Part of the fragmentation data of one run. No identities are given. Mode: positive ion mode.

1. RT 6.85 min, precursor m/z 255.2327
M/Z|abundance
237.107|0.145
225.133|0.099
215.127|0.117
214.090|0.147
210.110|0.108
208.092|0.168
202.087|0.108
200.072|0.184
193.125|0.108
192.093|0.097
188.070|0.260
186.056|1.000
184.068|0.122
183.047|0.126
182.132|0.120
182.086|0.152
174.055|0.149
172.093|0.117
165.109|0.154
159.069|0.106
153.067|0.138
147.073|0.113
146.063|0.253
144.084|0.122
130.074|0.126
128.064|0.115
117.059|0.131
99.045|0.110

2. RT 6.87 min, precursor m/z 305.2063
M/Z|abundance
272.185|0.139
271.173|0.148
243.179|0.127
230.153|0.130
218.088|0.160
216.104|0.139
203.091|0.215
202.090|0.333
191.056|0.273
190.085|0.167
189.072|0.164
179.055|0.178
178.048|0.139
176.068|0.308
175.113|0.162
175.062|1.000
174.057|0.134
163.113|0.146
147.065|0.130
146.063|0.227
145.067|0.151
139.042|0.146
135.084|0.130
121.063|0.153
119.052|0.157
93.066|0.137
83.090|0.167
81.071|0.139

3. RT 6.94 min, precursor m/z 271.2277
M/Z|abundance
240.098|0.082
230.142|0.090
215.103|0.096
207.894|0.090
204.105|0.099
202.090|0.124
198.089|0.096
188.072|0.172
187.092|0.097
187.055|0.084
186.055|0.705
184.077|0.206
176.901|0.082
175.063|1.000
172.077|0.210
168.091|0.096
162.057|0.085
160.072|0.087
159.068|0.494
158.061|0.085
147.068|0.265
146.060|0.531
132.079|0.087
118.970|0.081
118.063|0.082
97.979|0.088
93.080|0.103
92.060|0.126

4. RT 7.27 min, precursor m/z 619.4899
M/Z|abundance
527.394|0.055
383.218|0.054
366.295|0.057
363.247|0.069
326.296|0.055
326.248|0.086
325.184|0.072
324.232|0.102
323.222|0.091
323.171|0.062
322.244|0.379
321.328|0.055
321.241|1.000
320.230|0.064
319.228|0.188
318.209|0.068
317.205|0.068
304.220|0.079
274.182|0.055
270.989|0.058
269.257|0.076
247.115|0.055
233.904|0.055
188.100|0.063
153.125|0.058
133.088|0.057
108.147|0.055
89.058|0.055

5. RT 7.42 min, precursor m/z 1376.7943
M/Z|abundance
1004.349|0.042
877.523|0.042
842.347|0.041
719.680|0.047
715.362|0.041
702.901|0.044
702.353|0.046
701.404|0.112
700.532|0.043
700.394|0.393
699.753|0.068
699.632|0.056
699.390|1.000
696.460|0.041
694.439|0.041
620.249|0.039
519.848|0.044
507.369|0.046
395.229|0.038
385.289|0.075
367.216|0.045
366.287|0.053
365.257|0.052
331.237|0.039
327.183|0.040
272.165|0.064
232.084|0.072
173.083|0.072

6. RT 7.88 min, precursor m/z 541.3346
M/Z|abundance
541.333|1.000
538.596|0.211
396.279|0.249
395.273|0.179
371.202|0.138
368.696|0.134
358.191|0.213
357.190|0.392
350.239|0.186
330.977|0.156
302.147|0.145
295.191|0.147
293.203|0.168
291.234|0.136
288.234|0.143
275.147|0.141
272.163|0.186
265.267|0.134
260.171|0.147
242.247|0.131
211.124|0.236
199.110|0.134
188.070|0.159
187.054|0.147
171.143|0.181
169.059|0.156
155.123|0.152
147.082|0.141

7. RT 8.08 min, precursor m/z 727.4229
M/Z|abundance
727.421|1.000
701.217|0.047
583.367|0.055
582.379|0.116
582.170|0.052
581.370|0.188
557.977|0.049
532.284|0.086
531.278|0.110
514.280|0.047
513.271|0.048
436.312|0.109
435.309|0.308
425.259|0.049
405.267|0.047
404.319|0.047
385.224|0.064
381.990|0.065
349.229|0.083
335.277|0.048
315.107|0.450
293.132|0.054
264.184|0.049
259.113|0.058
240.163|0.079
239.168|0.066
161.078|0.049
97.069|0.047

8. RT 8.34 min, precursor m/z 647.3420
M/Z|abundance
647.341|1.000
545.273|0.116
467.122|0.124
451.133|0.168
435.303|0.132
420.317|0.143
376.232|0.126
376.192|0.141
373.279|0.185
373.233|0.252
363.262|0.158
362.274|0.162
359.118|0.122
358.162|0.118
350.278|0.158
349.273|0.156
348.264|0.212
347.255|0.143
331.172|0.124
329.085|0.128
323.180|0.116
321.258|0.122
319.261|0.137
307.226|0.151
289.122|0.128
275.045|0.137
239.092|0.128
184.068|0.124

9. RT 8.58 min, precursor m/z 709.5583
M/Z|abundance
477.842|0.141
440.173|0.143
395.068|0.138
381.296|0.143
380.285|0.578
379.281|1.000
377.266|0.147
375.286|0.235
371.339|0.145
363.251|0.168
354.273|0.447
353.266|0.645
352.252|0.251
351.250|0.532
333.238|0.198
326.239|0.138
311.254|0.217
291.228|0.147
246.985|0.161
239.092|0.147
231.014|0.159
184.071|0.143
172.973|0.136
164.120|0.143
135.079|0.150
134.094|0.157
97.100|0.182
86.092|0.145

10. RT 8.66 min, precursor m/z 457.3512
M/Z|abundance
457.353|1.000
455.158|0.121
436.357|0.102
417.235|0.123
357.177|0.172
337.114|0.125
327.112|0.123
321.239|0.097
318.204|0.112
315.306|0.133
314.245|0.106
308.262|0.104
302.977|0.127
301.305|0.131
265.212|0.102
259.045|0.159
258.272|0.112
254.082|0.093
253.044|0.127
249.936|0.106
200.059|0.110
193.098|0.091
187.104|0.129
178.082|0.176
163.067|0.097
162.061|0.129
139.033|0.178
137.134|0.091

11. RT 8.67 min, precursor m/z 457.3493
M/Z|abundance
457.350|1.000
455.276|0.113
415.248|0.122
413.285|0.158
397.240|0.131
373.233|0.120
319.151|0.113
311.187|0.117
300.119|0.160
291.263|0.122
273.143|0.117
263.048|0.111
243.070|0.158
224.102|0.111
221.154|0.113
219.013|0.135
205.115|0.117
200.152|0.144
175.119|0.167
161.068|0.120
159.024|0.115
143.100|0.111
121.028|0.160
120.092|0.106
119.087|0.133
116.036|0.124
107.083|0.133
95.085|0.142

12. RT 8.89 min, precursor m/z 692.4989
M/Z|abundance
692.504|1.000
479.251|0.147
475.295|0.147
461.315|0.152
449.270|0.144
438.290|0.168
435.357|0.152
421.311|0.155
419.284|0.155
401.303|0.150
396.214|0.144
393.249|0.176
383.271|0.155
375.302|0.197
357.245|0.157
352.295|0.152
343.268|0.144
343.129|0.178
339.190|0.157
297.031|0.147
255.231|0.160
236.099|0.199
184.094|0.189
184.071|0.168
178.082|0.160
147.000|0.157
125.090|0.210
86.106|0.163

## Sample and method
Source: Pseudomonas aeruginosa
Instrument: maXis
Sample: treatment: no bicarbonate (control); strain: PAO1
Data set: Bicarbonate and Pseudomonas 3D
